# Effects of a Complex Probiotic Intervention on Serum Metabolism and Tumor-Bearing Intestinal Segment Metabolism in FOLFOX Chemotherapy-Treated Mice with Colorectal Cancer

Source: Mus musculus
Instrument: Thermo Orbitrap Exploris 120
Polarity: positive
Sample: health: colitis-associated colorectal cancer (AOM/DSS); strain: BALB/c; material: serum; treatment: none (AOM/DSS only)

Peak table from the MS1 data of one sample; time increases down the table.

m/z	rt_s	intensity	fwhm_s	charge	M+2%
199.999	63	3.0e5	13	-	-
165.051	63	2.4e5	23	-	-
104.107	63	2.4e5	11	-	-
249.087	63	9.8e4	5	-	-
123.941	63	9.0e4	8	-	-
126.066	63	8.6e4	7	-	-
272.258	63	8.0e4	5	-	-
176.983	63	7.7e4	7	-	-
565.363	63	5.9e4	7	-	-
200.997	64	1.8e5	28	-	-
293.029	64	1.3e5	3	-	-
157.975	64	1.1e5	11	-	-
743.573	64	9.7e4	11	-	-
159.063	64	6.2e4	3	-	-
275.277	64	5.3e4	3	-	-
174.185	64	1.8e5	5	-	-
252.003	64	1.5e5	4	-	-
277.068	64	1.1e5	6	-	-
750.538	64	8.5e4	8	-	-
866.534	64	6.4e4	9	-	-
829.619	65	1.7e5	9	1	-
776.558	65	1.7e5	9	-	-
498.452	65	8.1e4	4	-	-
249.028	66	3.5e5	5	-	-
97.040	66	1.9e5	28	-	-
375.036	66	1.4e5	3	-	-
253.141	66	1.0e5	4	-	-
845.592	66	9.3e4	5	-	-
828.609	66	6.9e4	4	-	-
233.051	66	6.4e4	3	-	-
128.107	66	6.0e4	5	-	-
136.062	66	6.8e5	7	-	-
127.098	66	3.3e5	14	-	-
162.066	66	3.1e5	23	-	-
409.199	66	3.0e5	4	-	-
393.225	66	2.2e5	5	-	-
510.452	66	1.6e5	12	-	-
259.054	66	7.6e4	3	-	-
847.606	66	7.5e4	4	-	-
506.324	66	7.4e4	11	-	-
300.144	66	6.3e4	4	-	-
324.059	67	1.2e6	3	-	-
308.085	67	6.1e5	3	-	-
416.301	67	4.1e5	4	-	-
243.097	67	3.7e5	5	-	-
554.324	67	3.5e5	9	1	-
510.356	67	2.6e5	11	-	-
530.324	67	2.1e5	9	-	-
337.142	67	2.0e5	8	-	-
340.991	67	2.0e5	3	-	-
831.636	67	1.7e5	7	1	-
113.046	67	1.6e5	31	-	-
231.088	67	1.4e5	18	-	-
508.340	67	1.1e5	4	-	-
213.148	67	1.0e5	4	-	-
482.325	67	9.5e4	13	-	-
213.077	67	9.5e4	19	-	-
300.034	67	9.0e4	3	-	-
827.608	67	7.6e4	3	-	-
239.139	67	7.3e4	3	-	-
267.059	68	5.6e5	3	-	-
85.028	68	2.7e5	43	-	-
325.017	68	2.1e5	3	-	-
498.325	68	2.0e5	6	-	-
204.086	68	1.9e5	7	-	-
165.066	68	1.8e5	11	-	-
339.134	68	1.8e5	13	-	-
132.066	68	1.7e5	29	-	-
299.089	68	1.5e5	22	-	-
837.677	68	1.5e5	11	-	-
89.035	68	1.3e5	12	-	-
353.232	68	1.2e5	9	-	-
98.919	68	9.8e4	3	-	-
89.738	68	8.6e4	7	-	-
159.076	68	1.4e6	39	1	-
363.216	68	8.8e5	7	1	-
112.050	68	6.8e5	5	-	-
335.222	68	4.3e5	9	1	-
203.081	68	3.7e5	48	-	-
96.922	68	3.0e5	7	-	-
220.108	68	2.9e5	35	-	-
317.211	68	2.3e5	8	-	-
114.893	68	1.7e5	5	-	-
484.436	68	1.5e5	8	-	-
841.715	68	1.3e5	13	-	-
827.703	68	1.1e5	9	-	-
186.944	68	1.0e5	3	-	-
282.279	68	9.2e4	21	-	-
319.227	68	9.1e4	10	-	-
129.066	69	1.7e6	26	-	-
257.113	69	1.4e6	5	1	-
79.230	69	7.5e5	2	-	-
150.076	69	1.9e5	11	-	-
288.005	69	1.8e5	17	-	-
262.103	69	1.6e5	3	-	-
357.279	69	1.5e5	3	-	-
169.061	69	1.3e5	31	-	-
305.976	69	1.2e5	6	-	-
351.216	69	8.4e4	13	-	-
245.077	70	1.6e6	5	1	-
731.999	70	1.3e6	12	-	-
79.008	70	9.4e5	3	-	-
79.452	70	8.6e5	3	-	-
741.099	70	6.3e5	11	-	-
730.002	70	5.6e5	15	-	-
743.096	70	4.9e5	11	-	-
720.019	70	4.7e5	21	-	-
716.024	70	4.5e5	20	-	-
737.104	70	2.9e5	12	-	-
290.002	70	2.7e5	15	-	-
210.133	70	2.5e5	5	-	-
341.008	70	2.5e5	20	-	-
614.484	70	2.4e5	39	1	-
156.984	70	2.0e5	9	-	-
291.999	70	1.8e5	12	-	-
199.970	70	1.8e5	12	-	-
658.510	70	1.8e5	45	-	-
181.999	70	1.8e5	15	-	-
672.526	70	1.3e5	29	-	-
747.090	70	1.2e5	4	-	-
115.957	70	1.0e5	3	-	-
644.495	70	9.6e4	20	-	-
735.993	70	1.1e6	17	-	-
718.021	70	5.8e5	20	-	-
358.979	70	5.1e5	13	-	-
343.005	70	4.1e5	21	-	-
745.093	70	3.0e5	12	-	-
366.081	70	2.5e5	12	-	-
356.982	70	2.3e5	12	-	-
368.078	70	2.0e5	11	-	-
564.522	70	1.8e5	12	-	-
628.500	70	1.7e5	43	-	-
197.973	70	1.7e5	13	-	-
91.966	70	1.7e5	11	-	-
725.529	70	1.6e5	8	-	-
241.086	70	1.4e5	7	-	-
737.990	71	6.4e5	15	-	-
230.046	71	6.2e5	17	-	-
722.016	71	2.6e5	21	-	-
714.028	71	2.5e5	15	-	-
362.974	71	2.0e5	11	-	-
205.075	71	1.5e5	11	-	-
779.607	71	1.3e5	8	-	-
499.057	72	2.3e6	21	-	-
339.047	72	6.8e5	17	-	-
97.028	72	2.3e5	7	-	-
392.051	72	2.0e5	20	-	-
312.547	72	2.0e5	11	-	-
562.524	72	1.9e5	12	-	-
728.004	72	1.8e5	16	-	-
471.557	72	1.6e5	20	-	-
394.048	72	1.5e5	7	-	-
364.084	72	1.5e5	7	-	-
741.985	72	1.4e5	9	-	-
180.037	72	1.3e5	15	-	-
566.076	72	1.2e5	3	-	-
133.049	72	1.1e5	4	-	-
249.070	72	1.0e5	9	-	-
554.057	72	2.0e6	17	-	-
391.053	72	2.0e6	21	-	-
497.059	72	1.9e6	21	-	-
872.076	72	1.8e6	19	-	-
733.996	72	1.4e6	14	-	-
289.041	72	1.2e6	23	-	-
450.047	72	1.2e6	21	-	-
550.062	72	1.2e6	15	-	-
658.066	72	1.1e6	20	-	-
603.065	72	5.4e5	20	-	-
341.044	72	4.6e5	17	-	-
234.040	72	3.3e5	18	-	-
739.987	72	3.0e5	15	-	-
452.045	72	2.9e5	23	-	-
552.560	72	2.6e5	11	-	-
715.146	72	2.5e5	19	-	-
194.070	72	2.2e5	10	-	-
551.560	72	2.1e5	10	-	-
310.550	72	2.0e5	15	-	-
868.082	72	1.8e5	18	-	-
496.421	72	1.7e5	54	-	-
347.000	72	1.6e5	21	-	-
561.526	72	1.3e5	7	-	-
115.050	73	2.7e6	5	-	-
181.037	73	2.6e6	16	-	-
874.073	73	2.3e6	17	1	54
721.055	73	2.3e6	18	1	-
79.230	73	1.9e6	19	-	-
393.050	73	1.9e6	22	-	-
501.054	73	1.8e6	21	-	-
79.008	73	1.6e6	18	-	-
79.452	73	1.5e6	17	-	-
442.059	73	1.5e6	21	-	-
344.041	73	1.3e6	17	-	-
607.059	73	1.2e6	17	1	45
605.062	73	1.0e6	20	1	-
389.056	73	9.0e5	21	-	-
79.674	73	8.4e5	20	-	-
877.069	73	8.3e5	17	1	-
78.786	73	8.3e5	6	-	-
232.043	73	7.4e5	17	-	-
447.051	73	5.8e5	17	-	-
